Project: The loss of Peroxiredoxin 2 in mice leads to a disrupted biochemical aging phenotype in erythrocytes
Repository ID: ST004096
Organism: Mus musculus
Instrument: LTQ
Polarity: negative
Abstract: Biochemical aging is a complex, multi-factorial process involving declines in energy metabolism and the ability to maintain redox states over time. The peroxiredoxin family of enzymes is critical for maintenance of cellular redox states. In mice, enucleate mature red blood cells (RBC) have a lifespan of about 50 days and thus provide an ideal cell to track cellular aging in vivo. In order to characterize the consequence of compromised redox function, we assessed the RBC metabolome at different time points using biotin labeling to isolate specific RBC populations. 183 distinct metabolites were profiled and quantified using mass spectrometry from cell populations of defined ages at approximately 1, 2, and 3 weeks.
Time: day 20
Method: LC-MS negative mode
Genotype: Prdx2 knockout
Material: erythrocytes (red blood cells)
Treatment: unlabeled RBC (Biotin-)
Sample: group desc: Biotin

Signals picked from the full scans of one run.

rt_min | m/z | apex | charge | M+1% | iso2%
0.81 | 210.1 | 2.4e3 | - | - | -
0.81 | 415.0 | 1.7e3 | - | - | -
0.81 | 483.6 | 1.3e3 | - | - | -
0.81 | 520.8 | 1.2e3 | - | - | -
0.82 | 574.9 | 5.6e3 | 1 | 17 | -
0.82 | 134.4 | 5.6e3 | - | - | -
0.82 | 244.2 | 4.7e3 | - | - | -
0.82 | 534.8 | 2.3e3 | - | - | -
0.82 | 326.0 | 2.0e3 | - | - | -
0.82 | 202.2 | 1.4e3 | - | - | -
0.82 | 340.6 | 1.1e3 | - | - | -
0.82 | 457.0 | 1.1e4 | 1 | 24 | 13
0.82 | 273.9 | 8.8e3 | 1 | 25 | -
0.82 | 311.9 | 7.1e3 | - | - | -
0.82 | 243.1 | 4.6e3 | - | - | -
0.82 | 264.1 | 3.5e3 | - | - | -
0.82 | 402.0 | 1.4e3 | - | - | -
0.82 | 456.1 | 1.2e3 | - | - | -
0.82 | 316.0 | 1.0e3 | - | - | -
0.82 | 314.1 | 1.0e3 | - | - | -
0.83 | 430.1 | 6.6e3 | 1 | 27 | 11
0.83 | 275.9 | 4.5e3 | - | - | -
0.83 | 266.0 | 1.8e3 | - | - | -
0.83 | 299.2 | 1.1e3 | - | - | -
0.83 | 323.8 | 1.1e3 | - | - | -
0.84 | 113.1 | 1.3e4 | - | - | -
0.84 | 204.1 | 4.3e3 | - | - | -
0.84 | 227.2 | 1.1e4 | - | - | -
0.84 | 267.1 | 1.9e3 | - | - | -
0.84 | 278.1 | 1.1e3 | - | - | -
0.84 | 305.1 | 1.0e3 | - | - | -
0.87 | 524.2 | 1.2e3 | - | - | -
0.87 | 287.0 | 1.1e3 | - | - | -
0.87 | 926.2 | 1.1e3 | - | - | -
0.88 | 300.7 | 1.2e3 | - | - | -
0.88 | 248.2 | 9.9e2 | - | - | -
0.88 | 276.7 | 1.3e3 | - | - | -
0.88 | 344.4 | 1.2e3 | - | - | -
0.89 | 285.3 | 1.1e3 | - | - | -
0.90 | 288.2 | 3.6e3 | - | - | -
0.91 | 643.2 | 1.8e3 | 1 | 35 | -
0.91 | 246.1 | 2.3e3 | - | - | -
0.94 | 543.8 | 2.3e3 | 1 | 46 | -
0.94 | 275.3 | 1.6e3 | - | - | -
0.94 | 262.0 | 1.2e3 | - | - | -
0.94 | 120.4 | 6.8e3 | - | - | -
0.94 | 247.1 | 1.7e3 | - | - | -
0.94 | 296.1 | 1.2e3 | - | - | -
0.94 | 303.0 | 1.2e3 | - | - | -
0.95 | 247.9 | 2.6e3 | - | - | -
0.95 | 196.1 | 2.4e3 | - | - | -
0.95 | 202.0 | 2.3e3 | - | - | -
0.95 | 316.5 | 1.7e3 | - | - | -
0.95 | 276.0 | 9.7e2 | - | - | -
0.97 | 543.5 | 1.3e3 | - | - | -
0.97 | 224.1 | 3.2e3 | - | - | -
0.97 | 363.2 | 1.6e3 | - | - | -
0.98 | 194.1 | 2.5e3 | - | - | -
0.99 | 487.0 | 2.0e3 | 1 | 26 | 20
1.00 | 804.1 | 1.2e3 | 1 | 77 | -
1.00 | 401.8 | 9.8e2 | - | - | -
1.00 | 360.3 | 1.1e3 | - | - | -
1.00 | 346.0 | 1.0e3 | - | - | -
1.02 | 222.5 | 2.5e3 | - | - | -
1.03 | 127.1 | 9.8e3 | - | - | -
1.03 | 245.0 | 5.0e3 | - | - | -
1.04 | 200.2 | 4.1e3 | - | - | -
1.05 | 244.2 | 2.3e3 | - | - | -
1.05 | 156.2 | 1.8e3 | - | - | -
1.06 | 282.5 | 1.7e3 | - | - | -
1.06 | 201.1 | 3.9e3 | - | - | -
1.06 | 193.1 | 3.0e3 | - | - | -
1.06 | 236.9 | 1.4e3 | - | - | -
1.07 | 316.5 | 1.6e3 | - | - | -
1.07 | 299.3 | 9.9e2 | - | - | -
1.08 | 434.1 | 3.1e3 | 1 | 26 | 12
1.08 | 236.3 | 9.6e2 | - | - | -
1.09 | 224.0 | 4.6e3 | - | - | -
1.09 | 216.3 | 1.6e3 | - | - | -
1.09 | 239.1 | 1.4e3 | - | - | -
1.10 | 167.1 | 7.6e3 | - | - | -
1.10 | 212.2 | 4.4e3 | - | - | -
1.10 | 328.7 | 1.2e3 | - | - | -
1.10 | 242.3 | 1.1e3 | - | - | -
1.11 | 302.8 | 1.3e4 | 1 | 13 | 14
1.11 | 211.1 | 2.7e3 | - | - | -
1.11 | 251.0 | 2.4e3 | - | - | -
1.11 | 330.6 | 1.9e3 | - | - | -
1.11 | 302.1 | 1.7e3 | - | - | -
1.11 | 279.2 | 1.2e3 | - | - | -
1.11 | 631.0 | 1.2e3 | - | - | -
1.12 | 325.1 | 2.2e3 | - | - | -
1.12 | 341.1 | 1.4e3 | - | - | -
1.12 | 258.7 | 1.2e3 | - | - | -
1.12 | 331.6 | 1.2e3 | - | - | -
1.12 | 266.5 | 1.1e3 | - | - | -
1.12 | 514.8 | 1.0e3 | - | - | -
1.12 | 530.9 | 1.0e3 | 1 | 25 | -
1.13 | 148.2 | 6.0e3 | - | - | -
1.13 | 338.1 | 2.4e3 | - | - | -
1.13 | 206.5 | 1.8e3 | - | - | -
1.13 | 247.0 | 1.3e3 | - | - | -
1.13 | 343.0 | 1.2e3 | - | - | -
1.13 | 299.2 | 1.2e3 | - | - | -
1.13 | 473.1 | 1.2e3 | - | - | -
1.13 | 444.0 | 2.3e3 | 1 | 28 | -
1.13 | 259.2 | 1.7e3 | - | - | -
1.15 | 511.0 | 1.2e3 | 1 | 24 | -
1.15 | 240.1 | 1.0e3 | - | - | -
1.16 | 218.1 | 2.8e3 | - | - | -
1.16 | 422.9 | 2.6e3 | 1 | 24 | -
1.16 | 285.3 | 1.4e3 | - | - | -
1.17 | 260.9 | 1.6e3 | - | - | -
1.19 | 381.1 | 1.3e3 | - | - | -
1.19 | 378.2 | 2.4e3 | 1 | 31 | -
1.19 | 244.9 | 2.1e3 | - | - | -
1.19 | 333.5 | 1.6e3 | - | - | -
1.20 | 225.1 | 1.8e3 | - | - | -
1.21 | 320.6 | 1.3e3 | - | - | -
1.22 | 204.1 | 1.3e3 | - | - | -
1.22 | 329.7 | 1.5e3 | - | - | -
1.22 | 355.0 | 1.3e3 | 1 | 32 | -
1.22 | 493.0 | 1.1e3 | - | - | -
1.22 | 267.2 | 1.1e3 | - | - | -
1.23 | 268.0 | 1.9e3 | - | - | -
1.23 | 418.0 | 1.6e3 | 1 | 39 | -
1.23 | 252.2 | 1.4e3 | - | - | -
1.24 | 192.1 | 1.7e3 | - | - | -
1.24 | 261.1 | 1.6e3 | - | - | -
1.25 | 160.3 | 3.1e3 | - | - | -
1.25 | 351.2 | 1.1e3 | - | - | -
1.25 | 309.1 | 9.8e2 | - | - | -
1.25 | 180.1 | 3.5e3 | - | - | -
1.26 | 235.1 | 2.2e3 | - | - | -
1.26 | 178.3 | 2.1e3 | - | - | -
1.26 | 204.3 | 1.1e3 | - | - | -
1.27 | 242.1 | 4.5e3 | - | - | -
1.28 | 326.2 | 1.6e3 | - | - | -
1.28 | 260.5 | 1.1e3 | - | - | -
1.29 | 533.0 | 1.2e3 | - | - | -
1.29 | 181.1 | 8.9e3 | - | - | -
1.29 | 396.6 | 2.8e3 | 1 | 28 | -
1.30 | 696.2 | 1.6e3 | - | - | -
1.30 | 458.8 | 1.0e3 | - | - | -
1.31 | 748.1 | 1.1e3 | - | - | -
1.32 | 274.2 | 5.9e3 | 1 | 23 | -
1.32 | 699.7 | 2.0e3 | 1 | 19 | -
1.33 | 236.2 | 2.8e3 | - | - | -
1.33 | 540.1 | 1.6e3 | 1 | 28 | -
1.33 | 684.0 | 1.0e3 | - | - | -
1.35 | 682.1 | 2.3e3 | - | - | -
1.35 | 350.2 | 1.9e3 | - | - | -
1.36 | 330.1 | 3.5e3 | - | - | -
1.36 | 224.1 | 1.8e3 | - | - | -
1.37 | 278.1 | 2.0e3 | - | - | -
1.37 | 260.8 | 1.2e3 | - | - | -
1.38 | 304.7 | 5.7e3 | - | - | -
1.38 | 330.9 | 1.3e3 | - | - | -
1.38 | 235.1 | 1.2e3 | - | - | -
1.38 | 466.0 | 7.7e3 | 1 | 21 | -
1.38 | 279.1 | 6.2e3 | 1 | 19 | -
1.38 | 286.6 | 3.9e3 | - | - | -
1.38 | 304.2 | 3.2e3 | - | - | -
1.38 | 306.1 | 2.3e3 | - | - | -
1.38 | 289.1 | 1.7e3 | - | - | -
1.38 | 486.9 | 1.7e3 | - | - | -
1.39 | 222.9 | 5.6e3 | - | - | -
1.39 | 281.2 | 4.1e3 | - | - | -
1.39 | 402.3 | 2.5e3 | 1 | 24 | -
1.40 | 178.3 | 5.1e3 | - | - | -
1.40 | 193.0 | 4.0e3 | - | - | -
1.40 | 264.3 | 1.6e3 | - | - | -
1.40 | 376.3 | 1.3e3 | - | - | -
1.41 | 194.2 | 8.0e3 | - | - | -
1.41 | 266.9 | 5.5e3 | - | - | -
1.41 | 670.0 | 3.3e3 | 1 | 26 | 10
1.41 | 222.2 | 2.2e3 | - | - | -
1.41 | 206.2 | 1.7e3 | - | - | -
1.41 | 375.2 | 1.2e3 | - | - | -
1.41 | 221.2 | 1.2e3 | - | - | -
1.41 | 389.0 | 1.2e3 | 1 | 35 | -
1.41 | 249.1 | 1.1e3 | - | - | -
1.41 | 332.2 | 1.1e3 | - | - | -
1.41 | 328.4 | 1.1e3 | - | - | -
1.41 | 130.2 | 9.6e3 | - | - | -
1.41 | 160.4 | 2.7e3 | - | - | -
1.41 | 191.1 | 2.6e3 | - | - | -
1.41 | 305.3 | 1.6e3 | - | - | -
1.41 | 373.5 | 1.4e3 | 1 | 32 | -
1.41 | 251.1 | 1.3e3 | - | - | -
1.41 | 346.1 | 1.1e3 | - | - | -
1.41 | 266.3 | 1.1e3 | - | - | -
1.42 | 406.9 | 3.8e3 | - | - | -
1.42 | 420.2 | 1.0e3 | 1 | 36 | -
1.43 | 270.1 | 2.8e3 | - | - | -
1.44 | 316.5 | 1.6e3 | - | - | -
1.44 | 246.8 | 1.5e3 | - | - | -
1.45 | 246.1 | 1.4e3 | - | - | -
1.46 | 377.1 | 9.4e3 | 1 | 18 | -
1.46 | 330.1 | 5.0e3 | - | - | -
